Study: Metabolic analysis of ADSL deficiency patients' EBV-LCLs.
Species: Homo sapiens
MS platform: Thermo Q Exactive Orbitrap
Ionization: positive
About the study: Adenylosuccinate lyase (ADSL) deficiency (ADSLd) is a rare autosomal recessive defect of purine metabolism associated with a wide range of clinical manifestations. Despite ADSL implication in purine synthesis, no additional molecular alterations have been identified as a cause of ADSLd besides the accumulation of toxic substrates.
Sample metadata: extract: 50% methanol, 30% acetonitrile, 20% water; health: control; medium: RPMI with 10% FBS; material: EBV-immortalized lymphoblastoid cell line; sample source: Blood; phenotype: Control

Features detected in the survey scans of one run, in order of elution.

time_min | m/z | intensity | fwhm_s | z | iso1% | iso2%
1.98 | 125.096 | 1.2e5 | 27 | - | - | -
2.00 | 315.174 | 3.9e5 | 31 | - | - | -
2.00 | 338.342 | 2.4e5 | 38 | - | - | -
2.00 | 111.067 | 1.9e5 | 50 | - | - | -
2.00 | 192.138 | 1.8e5 | 24 | - | - | -
2.00 | 250.988 | 1.6e5 | 59 | - | - | -
2.00 | 185.117 | 1.3e5 | 38 | - | - | -
2.00 | 466.330 | 1.2e5 | 21 | - | - | -
2.00 | 155.070 | 1.2e5 | 25 | - | - | -
2.00 | 227.164 | 1.1e5 | 19 | - | - | -
2.03 | 253.155 | 7.6e5 | 36 | 1 | 16 | -
2.03 | 210.170 | 1.4e5 | 63 | - | - | -
2.03 | 344.299 | 1.4e5 | 12 | - | - | -
2.03 | 165.091 | 1.3e5 | 30 | - | - | -
2.03 | 260.149 | 1.2e5 | 31 | - | - | -
2.03 | 288.253 | 1.1e5 | 51 | - | - | -
2.03 | 336.311 | 1.1e5 | 7 | - | - | -
2.03 | 273.091 | 1.1e5 | 16 | - | - | -
2.03 | 213.148 | 9.4e4 | 12 | - | - | -
2.03 | 196.112 | 9.3e4 | 9 | - | - | -
2.03 | 169.122 | 8.8e4 | 6 | - | - | -
2.03 | 221.138 | 8.5e4 | 22 | - | - | -
2.05 | 148.112 | 2.1e5 | 25 | - | - | -
2.05 | 275.137 | 1.5e5 | 22 | - | - | -
2.05 | 227.147 | 1.4e5 | 20 | - | - | -
2.05 | 164.074 | 1.3e5 | 20 | - | - | -
2.05 | 143.118 | 1.1e5 | 32 | - | - | -
2.05 | 192.102 | 1.1e5 | 17 | - | - | -
2.07 | 302.196 | 4.9e5 | 16 | - | - | -
2.07 | 283.175 | 1.4e5 | 20 | - | - | -
2.09 | 186.132 | 2.8e5 | 31 | - | - | -
2.09 | 201.112 | 1.2e5 | 17 | - | - | -
2.09 | 109.065 | 1.1e5 | 24 | - | - | -
2.09 | 271.115 | 1.1e5 | 17 | - | - | -
2.09 | 263.081 | 9.7e4 | 11 | - | - | -
2.09 | 288.181 | 9.6e4 | 7 | - | - | -
2.09 | 236.149 | 9.0e4 | 27 | - | - | -
2.11 | 219.113 | 4.8e5 | 31 | - | - | -
2.11 | 298.274 | 1.4e5 | 29 | - | - | -
2.11 | 779.577 | 9.8e4 | 5 | - | - | -
2.17 | 300.290 | 4.8e5 | 24 | - | - | -
2.17 | 239.148 | 4.0e5 | 30 | - | - | -
2.17 | 222.170 | 1.3e5 | 15 | - | - | -
2.17 | 520.508 | 1.3e5 | 6 | - | - | -
2.19 | 192.160 | 2.2e5 | 29 | - | - | -
2.21 | 212.149 | 1.5e5 | 27 | - | - | -
2.21 | 156.085 | 9.7e4 | 7 | - | - | -
2.21 | 120.081 | 8.8e4 | 10 | - | - | -
2.23 | 115.095 | 2.5e5 | 26 | - | - | -
2.23 | 177.063 | 2.3e5 | 14 | - | - | -
2.23 | 314.180 | 9.4e4 | 10 | - | - | -
2.25 | 72.044 | 2.2e5 | 25 | - | - | -
2.25 | 274.910 | 1.4e5 | 24 | - | - | -
2.25 | 105.953 | 1.2e5 | 29 | - | - | -
2.25 | 84.044 | 1.1e5 | 21 | - | - | -
2.28 | 152.107 | 3.6e5 | 20 | - | - | -
2.28 | 208.133 | 3.1e5 | 22 | - | - | -
2.28 | 184.097 | 1.3e5 | 20 | - | - | -
2.28 | 202.144 | 1.3e5 | 10 | - | - | -
2.28 | 242.139 | 1.2e5 | 12 | - | - | -
2.28 | 163.123 | 1.2e5 | 26 | - | - | -
2.28 | 140.107 | 1.1e5 | 31 | - | - | -
2.28 | 123.059 | 8.7e4 | 14 | - | - | -
2.30 | 138.091 | 1.0e6 | 22 | 1 | 10 | -
2.30 | 168.123 | 8.5e5 | 11 | - | - | -
2.30 | 170.118 | 7.4e5 | 6 | 1 | 15 | -
2.30 | 152.071 | 5.1e5 | 10 | - | - | -
2.30 | 326.378 | 5.0e5 | 25 | 1 | 23 | -
2.30 | 188.128 | 4.1e5 | 10 | - | - | -
2.30 | 139.018 | 3.7e5 | 10 | - | - | -
2.30 | 173.078 | 3.5e5 | 10 | - | - | -
2.30 | 110.060 | 3.5e5 | 26 | - | - | -
2.30 | 134.081 | 3.1e5 | 19 | - | - | -
2.30 | 192.069 | 2.9e5 | 6 | - | - | -
2.30 | 247.167 | 2.8e5 | 7 | - | - | -
2.30 | 174.055 | 2.6e5 | 10 | - | - | -
2.30 | 124.076 | 2.4e5 | 15 | - | - | -
2.30 | 225.135 | 2.4e5 | 7 | - | - | -
2.30 | 229.155 | 2.3e5 | 10 | - | - | -
2.30 | 108.081 | 2.2e5 | 45 | - | - | -
2.30 | 194.081 | 2.2e5 | 9 | - | - | -
2.30 | 103.955 | 2.0e5 | 107 | - | - | -
2.30 | 221.170 | 1.9e5 | 6 | - | - | -
2.30 | 212.087 | 1.7e5 | 21 | - | - | -
2.30 | 210.110 | 1.6e5 | 10 | - | - | -
2.30 | 89.060 | 1.5e5 | 20 | - | - | -
2.30 | 133.086 | 1.5e5 | 29 | - | - | -
2.30 | 191.082 | 1.4e5 | 7 | - | - | -
2.30 | 227.175 | 1.4e5 | 10 | - | - | -
2.30 | 162.112 | 1.3e5 | 16 | - | - | -
2.30 | 162.058 | 1.3e5 | 6 | - | - | -
2.30 | 183.113 | 1.3e5 | 15 | - | - | -
2.30 | 208.154 | 1.3e5 | 32 | - | - | -
2.30 | 124.052 | 1.3e5 | 17 | - | - | -
2.30 | 123.050 | 1.1e5 | 7 | - | - | -
2.30 | 203.139 | 9.7e4 | 7 | - | - | -
2.30 | 258.134 | 9.7e4 | 12 | - | - | -
2.30 | 211.108 | 8.7e4 | 10 | - | - | -
2.30 | 204.087 | 8.5e4 | 12 | - | - | -
2.32 | 271.075 | 1.1e6 | 15 | - | - | -
2.32 | 242.100 | 8.9e5 | 10 | 1 | 11 | -
2.32 | 239.106 | 7.4e5 | 15 | - | - | -
2.32 | 246.170 | 6.4e5 | 15 | 1 | 12 | -
2.32 | 131.118 | 3.3e5 | 17 | - | - | -
2.32 | 206.139 | 3.2e5 | 15 | - | - | -
2.32 | 162.128 | 2.4e5 | 24 | - | - | -
2.32 | 198.087 | 2.0e5 | 10 | - | - | -
2.32 | 219.097 | 1.9e5 | 11 | - | - | -
2.32 | 133.076 | 1.7e5 | 26 | - | - | -
2.32 | 212.106 | 1.6e5 | 16 | - | - | -
2.32 | 261.088 | 1.5e5 | 10 | - | - | -
2.32 | 148.043 | 1.3e5 | 14 | - | - | -
2.32 | 90.055 | 1.2e5 | 25 | - | - | -
2.32 | 219.142 | 1.2e5 | 26 | - | - | -
2.32 | 132.066 | 1.1e5 | 36 | - | - | -
2.32 | 215.139 | 1.1e5 | 6 | - | - | -
2.34 | 234.918 | 3.8e5 | 24 | - | - | -
2.34 | 74.060 | 1.4e5 | 27 | - | - | -
2.34 | 296.918 | 1.1e5 | 10 | - | - | -
2.34 | 279.091 | 9.2e4 | 14 | - | - | -
2.34 | 203.103 | 9.1e4 | 10 | - | - | -
2.38 | 168.946 | 2.8e5 | 31 | - | - | -
2.44 | 276.196 | 2.0e5 | 37 | - | - | -
2.44 | 190.957 | 1.1e5 | 15 | - | - | -
2.44 | 188.958 | 9.9e4 | 19 | - | - | -
2.46 | 405.200 | 5.4e5 | 30 | 1 | 26 | -
2.46 | 215.125 | 4.3e5 | 14 | - | - | -
2.46 | 125.107 | 4.2e5 | 20 | - | - | -
2.46 | 120.102 | 2.7e5 | 19 | - | - | -
2.46 | 98.984 | 2.5e5 | 24 | - | - | -
2.46 | 439.382 | 1.3e5 | 69 | - | - | -
2.46 | 259.152 | 9.7e4 | 7 | - | - | -
2.48 | 394.353 | 4.6e5 | 69 | 1 | 25 | -
2.48 | 332.185 | 3.5e5 | 35 | 1 | 26 | -
2.48 | 350.326 | 2.6e5 | 144 | 1 | 27 | -
2.48 | 225.148 | 9.9e4 | 11 | - | - | -
2.50 | 271.166 | 2.8e5 | 42 | - | - | -
2.50 | 408.368 | 2.6e5 | 32 | - | - | -
2.50 | 496.421 | 1.9e5 | 114 | 1 | 39 | -
2.50 | 364.342 | 1.8e5 | 54 | - | - | -
2.50 | 414.260 | 1.1e5 | 9 | - | - | -
2.50 | 370.234 | 8.6e4 | 19 | - | - | -
2.53 | 400.244 | 6.7e5 | 41 | - | - | -
2.53 | 249.135 | 4.3e5 | 32 | - | - | -
2.53 | 482.405 | 3.9e5 | 47 | - | - | -
2.53 | 237.911 | 2.9e5 | 14 | - | - | -
2.53 | 383.218 | 2.3e5 | 40 | - | - | -
2.53 | 335.158 | 2.2e5 | 14 | - | - | -
2.53 | 264.159 | 1.3e5 | 43 | - | - | -
2.53 | 237.170 | 1.1e5 | 29 | - | - | -
2.53 | 675.543 | 1.1e5 | 8 | - | - | -
2.53 | 570.457 | 9.4e4 | 21 | - | - | -
2.55 | 102.091 | 9.8e5 | 11 | - | - | -
2.55 | 190.098 | 7.7e5 | 9 | - | - | -
2.55 | 251.185 | 6.5e5 | 112 | - | - | -
2.55 | 151.123 | 6.4e5 | 253 | - | - | -
2.55 | 256.165 | 5.2e5 | 10 | - | - | -
2.55 | 313.176 | 4.8e5 | 16 | - | - | -
2.55 | 270.181 | 4.6e5 | 9 | - | - | -
2.55 | 123.092 | 3.9e5 | 10 | - | - | -
2.55 | 520.509 | 3.6e5 | 9 | - | - | -
2.55 | 273.167 | 3.6e5 | 17 | - | - | -
2.55 | 208.108 | 3.6e5 | 24 | - | - | -
2.55 | 244.191 | 3.6e5 | 7 | - | - | -
2.55 | 205.108 | 3.3e5 | 16 | - | - | -
2.55 | 193.134 | 3.2e5 | 16 | - | - | -
2.55 | 191.081 | 3.2e5 | 7 | - | - | -
2.55 | 424.363 | 3.2e5 | 64 | - | - | -
2.55 | 452.395 | 3.1e5 | 34 | 1 | 30 | -
2.55 | 240.171 | 3.0e5 | 9 | - | - | -
2.55 | 151.032 | 2.9e5 | 12 | - | - | -
2.55 | 337.177 | 2.3e5 | 10 | - | - | -
2.55 | 354.285 | 2.3e5 | 30 | - | - | -
2.55 | 191.093 | 2.3e5 | 17 | - | - | -
2.55 | 242.284 | 2.3e5 | 7 | - | - | -
2.55 | 262.144 | 2.2e5 | 9 | - | - | -
2.55 | 229.141 | 2.0e5 | 12 | - | - | -
2.55 | 251.175 | 1.7e5 | 14 | - | - | -
2.55 | 338.161 | 1.7e5 | 14 | - | - | -
2.55 | 336.311 | 1.5e5 | 17 | - | - | -
2.55 | 155.118 | 1.5e5 | 14 | - | - | -
2.55 | 235.154 | 1.4e5 | 15 | - | - | -
2.55 | 268.154 | 1.3e5 | 14 | - | - | -
2.55 | 286.201 | 1.3e5 | 34 | - | - | -
2.55 | 130.123 | 1.2e5 | 29 | - | - | -
2.55 | 169.134 | 1.2e5 | 31 | - | - | -
2.55 | 266.174 | 1.1e5 | 9 | - | - | -
2.55 | 314.161 | 1.0e5 | 5 | - | - | -
2.55 | 271.152 | 9.1e4 | 11 | - | - | -
2.57 | 522.356 | 1.0e6 | 5 | - | - | -
2.57 | 482.324 | 9.6e5 | 5 | 1 | 27 | -
2.57 | 306.181 | 8.8e5 | 5 | - | - | -
2.57 | 100.076 | 8.1e5 | 50 | - | - | -
2.57 | 214.253 | 7.4e5 | 7 | - | - | -
2.57 | 127.087 | 7.1e5 | 7 | - | - | -
2.57 | 228.123 | 6.6e5 | 6 | - | - | -
2.57 | 438.298 | 6.0e5 | 4 | - | - | -
2.57 | 96.044 | 4.9e5 | 6 | - | - | -
2.57 | 466.329 | 4.9e5 | 6 | - | - | -
2.57 | 280.165 | 4.2e5 | 6 | - | - | -
2.57 | 252.159 | 4.1e5 | 5 | - | - | -
2.57 | 302.305 | 3.8e5 | 5 | - | - | -
2.57 | 371.326 | 3.7e5 | 5 | - | - | -
2.57 | 187.108 | 3.4e5 | 10 | - | - | -
2.57 | 272.150 | 3.3e5 | 14 | - | - | -
2.57 | 295.166 | 3.1e5 | 12 | - | - | -
2.57 | 216.160 | 3.0e5 | 7 | - | - | -
2.57 | 198.149 | 3.0e5 | 5 | - | - | -
2.57 | 254.139 | 2.8e5 | 7 | - | - | -
2.57 | 227.175 | 2.8e5 | 4 | - | - | -
2.57 | 208.119 | 2.7e5 | 6 | - | - | -
2.57 | 226.180 | 2.7e5 | 7 | - | - | -
2.57 | 342.202 | 2.6e5 | 6 | - | - | -
2.57 | 296.150 | 2.6e5 | 9 | - | - | -
2.57 | 107.060 | 2.4e5 | 9 | - | - | -
2.57 | 149.071 | 2.3e5 | 6 | - | - | -
2.57 | 213.123 | 2.2e5 | 10 | - | - | -
2.57 | 156.138 | 2.1e5 | 11 | - | - | -
2.57 | 272.185 | 2.0e5 | 12 | - | - | -
2.57 | 302.148 | 2.0e5 | 9 | - | - | -
2.57 | 212.128 | 1.9e5 | 6 | - | - | -
2.57 | 330.204 | 1.9e5 | 7 | - | - | -
2.57 | 227.139 | 1.9e5 | 14 | - | - | -
2.57 | 111.055 | 1.9e5 | 59 | - | - | -
2.57 | 212.165 | 1.9e5 | 7 | - | - | -
2.57 | 147.984 | 1.7e5 | 74 | - | - | -
2.57 | 214.144 | 1.6e5 | 9 | - | - | -
2.57 | 230.175 | 1.5e5 | 5 | - | - | -
2.57 | 214.107 | 1.4e5 | 11 | - | - | -
2.57 | 273.134 | 1.4e5 | 9 | - | - | -
2.57 | 182.118 | 1.4e5 | 21 | - | - | -
2.57 | 115.087 | 1.4e5 | 6 | - | - | -
2.59 | 217.155 | 1.1e6 | 5 | - | - | -
2.59 | 210.110 | 1.1e6 | 5 | - | - | -
2.59 | 146.060 | 1.0e6 | 7 | - | - | -
2.59 | 290.269 | 1.0e6 | 5 | - | - | -
2.59 | 122.097 | 9.6e5 | 6 | - | - | -
2.59 | 144.066 | 9.6e5 | 5 | - | - | -
2.59 | 205.064 | 8.8e5 | 4 | - | - | -
2.59 | 206.139 | 8.1e5 | 5 | - | - | -
2.59 | 97.040 | 7.8e5 | 6 | - | - | -
2.59 | 162.149 | 7.3e5 | 4 | - | - | -
2.59 | 174.055 | 7.2e5 | 5 | - | - | -
2.59 | 86.060 | 7.2e5 | 52 | - | - | -
2.59 | 215.139 | 7.0e5 | 6 | - | - | -
2.59 | 231.170 | 6.5e5 | 5 | - | - | -
2.59 | 209.102 | 6.5e5 | 5 | - | - | -
2.59 | 142.123 | 6.1e5 | 5 | - | - | -
2.59 | 157.097 | 6.0e5 | 5 | - | - | -
2.59 | 456.126 | 5.6e5 | 4 | - | - | -
2.59 | 140.071 | 5.3e5 | 6 | - | - | -
2.59 | 147.076 | 4.5e5 | 5 | - | - | -
2.59 | 232.118 | 4.4e5 | 9 | - | - | -
2.59 | 164.092 | 4.3e5 | 5 | - | - | -
2.59 | 314.181 | 4.2e5 | 5 | - | - | -
2.59 | 173.092 | 4.1e5 | 7 | - | - | -
2.59 | 257.099 | 3.9e5 | 5 | - | - | -
2.59 | 184.133 | 3.9e5 | 7 | - | - | -
2.59 | 138.055 | 3.6e5 | 7 | - | - | -
2.59 | 237.124 | 3.4e5 | 5 | - | - | -
2.59 | 198.112 | 3.4e5 | 7 | - | - | -
2.59 | 154.086 | 3.2e5 | 6 | - | - | -
2.59 | 119.060 | 2.8e5 | 4 | - | - | -
2.59 | 205.143 | 2.8e5 | 129 | - | - | -
2.59 | 180.066 | 2.8e5 | 4 | - | - | -
2.59 | 199.108 | 2.7e5 | 9 | - | - | -
2.59 | 175.108 | 2.7e5 | 4 | - | - | -
2.59 | 185.092 | 2.6e5 | 18 | - | - | -
2.59 | 252.144 | 2.6e5 | 9 | - | - | -
2.59 | 217.118 | 2.6e5 | 25 | - | - | -
2.59 | 246.134 | 2.4e5 | 6 | - | - | -
2.59 | 145.097 | 2.4e5 | 214 | - | - | -
2.59 | 166.086 | 2.3e5 | 9 | - | - | -
2.59 | 258.134 | 2.3e5 | 6 | - | - | -
2.59 | 153.091 | 2.3e5 | 7 | - | - | -
2.59 | 148.087 | 2.2e5 | 91 | - | - | -
2.59 | 225.123 | 2.2e5 | 9 | - | - | -
2.59 | 200.128 | 2.0e5 | 10 | - | - | -
2.59 | 211.144 | 1.9e5 | 9 | - | - | -
2.59 | 215.103 | 1.9e5 | 9 | - | - | -
2.59 | 128.107 | 1.8e5 | 21 | - | - | -
2.59 | 80.049 | 1.8e5 | 26 | - | - | -
2.59 | 242.139 | 1.8e5 | 9 | - | - | -
2.59 | 218.102 | 1.7e5 | 10 | - | - | -
2.59 | 312.193 | 1.6e5 | 19 | - | - | -
2.59 | 401.248 | 1.6e5 | 45 | - | - | -
2.59 | 258.170 | 1.6e5 | 6 | - | - | -
2.59 | 183.113 | 1.6e5 | 7 | - | - | -
2.59 | 248.150 | 1.5e5 | 16 | - | - | -
2.59 | 120.066 | 1.5e5 | 8 | - | - | -
2.59 | 195.113 | 1.5e5 | 6 | - | - | -
2.59 | 89.071 | 1.4e5 | 15 | - | - | -
2.59 | 201.123 | 1.4e5 | 8 | - | - | -
2.59 | 153.102 | 1.2e5 | 10 | - | - | -
2.61 | 178.144 | 6.5e5 | 5 | - | - | -
2.61 | 158.081 | 4.3e5 | 18 | - | - | -
2.61 | 140.082 | 4.2e5 | 9 | - | - | -
2.61 | 203.103 | 3.5e5 | 9 | - | - | -
2.61 | 219.134 | 3.2e5 | 5 | - | - | -
2.61 | 259.129 | 2.6e5 | 6 | - | - | -
2.61 | 110.071 | 2.2e5 | 13 | - | - | -
2.61 | 242.113 | 1.8e5 | 6 | - | - | -
2.61 | 360.339 | 1.4e5 | 5 | - | - | -
2.61 | 260.149 | 1.4e5 | 10 | - | - | -
2.61 | 143.118 | 1.2e5 | 6 | - | - | -
2.61 | 483.408 | 1.1e5 | 43 | - | - | -
2.61 | 320.243 | 1.0e5 | 111 | - | - | -
2.63 | 126.066 | 1.1e6 | 6 | - | - | -
2.63 | 340.357 | 7.4e5 | 8 | 1 | 25 | -
2.63 | 156.102 | 5.4e5 | 10 | - | - | -
2.63 | 174.112 | 4.7e5 | 8 | - | - | -
2.63 | 113.071 | 2.7e5 | 9 | - | - | -
2.63 | 139.018 | 2.7e5 | 5 | - | - | -
2.63 | 162.112 | 2.6e5 | 8 | - | - | -
2.63 | 360.362 | 1.9e5 | 10 | - | - | -
2.63 | 112.076 | 1.4e5 | 37 | - | - | -
2.63 | 169.061 | 1.3e5 | 13 | - | - | -
2.65 | 112.087 | 3.4e5 | 47 | - | - | -
2.65 | 98.071 | 2.4e5 | 10 | - | - | -
2.65 | 206.118 | 2.2e5 | 8 | - | - | -
2.65 | 144.927 | 1.6e5 | 59 | - | - | -
2.65 | 74.060 | 8.5e4 | 24 | - | - | -
2.67 | 312.362 | 4.4e5 | 16 | 1 | 24 | -
2.67 | 342.373 | 3.3e5 | 15 | 1 | 32 | -
2.69 | 176.092 | 3.8e5 | 15 | - | - | -
2.69 | 138.066 | 3.7e5 | 467 | - | - | -
2.69 | 106.086 | 1.6e5 | 13 | - | - | -
2.71 | 134.060 | 3.9e5 | 9 | - | - | -
2.71 | 274.910 | 1.3e5 | 54 | - | - | -
2.71 | 183.074 | 9.1e4 | 5 | - | - | -
2.73 | 332.331 | 1.0e6 | 20 | 1 | 25 | -
2.73 | 234.918 | 2.8e5 | 57 | - | - | -
2.75 | 146.165 | 1.2e5 | 24 | - | - | -
2.75 | 103.087 | 8.7e4 | 52 | - | - | -
2.78 | 430.389 | 8.8e5 | 20 | 1 | 29 | -
2.78 | 284.331 | 6.9e5 | 23 | - | - | -
2.78 | 128.071 | 3.1e5 | 52 | - | - | -
2.78 | 220.102 | 1.1e5 | 18 | - | - | -
2.78 | 540.447 | 9.4e4 | 30 | - | - | -
2.78 | 134.027 | 8.5e4 | 20 | - | - | -
2.80 | 243.103 | 6.1e5 | 24 | 1 | 13 | -
2.80 | 244.154 | 1.8e5 | 13 | - | - | -
2.80 | 221.116 | 1.7e5 | 24 | - | - | -
2.80 | 360.047 | 1.2e5 | 19 | - | - | -
2.80 | 137.046 | 1.1e5 | 8 | - | - | -
2.80 | 150.119 | 9.2e4 | 8 | - | - | -
2.80 | 150.092 | 9.2e4 | 9 | - | - | -
2.82 | 258.074 | 1.1e5 | 22 | - | - | -
2.82 | 370.368 | 1.1e5 | 22 | - | - | -
2.84 | 453.188 | 2.3e5 | 25 | - | - | -
2.84 | 461.210 | 9.0e4 | 16 | - | - | -
2.84 | 174.992 | 8.7e4 | 11 | - | - | -
2.86 | 164.092 | 7.0e5 | 11 | - | - | -
2.86 | 184.097 | 3.0e5 | 25 | - | - | -
2.86 | 285.334 | 1.5e5 | 20 | - | - | -
2.86 | 176.038 | 1.1e5 | 19 | - | - | -
2.86 | 236.113 | 1.1e5 | 25 | - | - | -
2.86 | 346.310 | 8.7e4 | 19 | - | - | -
2.88 | 220.132 | 1.2e5 | 15 | - | - | -
2.88 | 149.100 | 9.0e4 | 15 | - | - | -
2.88 | 537.165 | 8.8e4 | 19 | - | - | -
2.90 | 402.358 | 8.7e5 | 28 | 1 | 27 | -
2.90 | 220.107 | 2.9e5 | 23 | - | - | -
2.90 | 304.074 | 1.3e5 | 22 | - | - | -
2.90 | 372.383 | 1.1e5 | 23 | - | - | -
2.90 | 236.149 | 9.3e4 | 19 | - | - | -
2.92 | 132.066 | 4.8e5 | 28 | - | - | -
2.92 | 250.051 | 3.5e5 | 49 | - | - | -
2.92 | 245.113 | 3.0e5 | 13 | - | - | -
2.92 | 90.055 | 2.2e5 | 32 | - | - | -
2.95 | 220.127 | 2.6e5 | 19 | - | - | -
2.95 | 212.104 | 1.5e5 | 20 | - | - | -
2.95 | 305.085 | 9.5e4 | 6 | - | - | -
2.97 | 283.103 | 1.4e5 | 6 | - | - | -
2.99 | 216.066 | 4.8e5 | 48 | - | - | -
2.99 | 191.048 | 1.4e5 | 22 | - | - | -
2.99 | 186.124 | 1.4e5 | 44 | - | - | -
2.99 | 406.203 | 1.3e5 | 18 | - | - | -
2.99 | 151.061 | 1.2e5 | 9 | - | - | -
2.99 | 150.106 | 1.2e5 | 22 | - | - | -
3.01 | 202.107 | 7.4e5 | 25 | 1 | 11 | -
3.01 | 245.095 | 7.3e5 | 24 | 1 | 11 | -
3.01 | 180.065 | 3.0e5 | 20 | - | - | -
3.01 | 305.303 | 2.9e5 | 24 | - | - | -
3.01 | 264.082 | 2.2e5 | 23 | - | - | -
3.01 | 332.999 | 1.6e5 | 105 | - | - | -
3.01 | 355.368 | 1.5e5 | 35 | - | - | -
3.01 | 115.123 | 1.4e5 | 78 | - | - | -
3.01 | 267.077 | 1.1e5 | 21 | - | - | -
3.01 | 338.161 | 9.3e4 | 29 | - | - | -
3.03 | 146.081 | 6.4e5 | 38 | - | - | -
3.03 | 199.091 | 2.6e5 | 21 | - | - | -
3.03 | 314.180 | 8.8e4 | 27 | - | - | -
3.05 | 220.103 | 1.1e5 | 14 | - | - | -
3.05 | 115.095 | 9.5e4 | 56 | - | - | -
3.07 | 142.086 | 2.8e5 | 63 | - | - | -
3.07 | 445.165 | 1.5e5 | 23 | - | - | -
3.07 | 358.050 | 1.1e5 | 46 | - | - | -
3.09 | 275.103 | 1.7e5 | 49 | - | - | -
3.09 | 151.110 | 8.9e4 | 11 | - | - | -
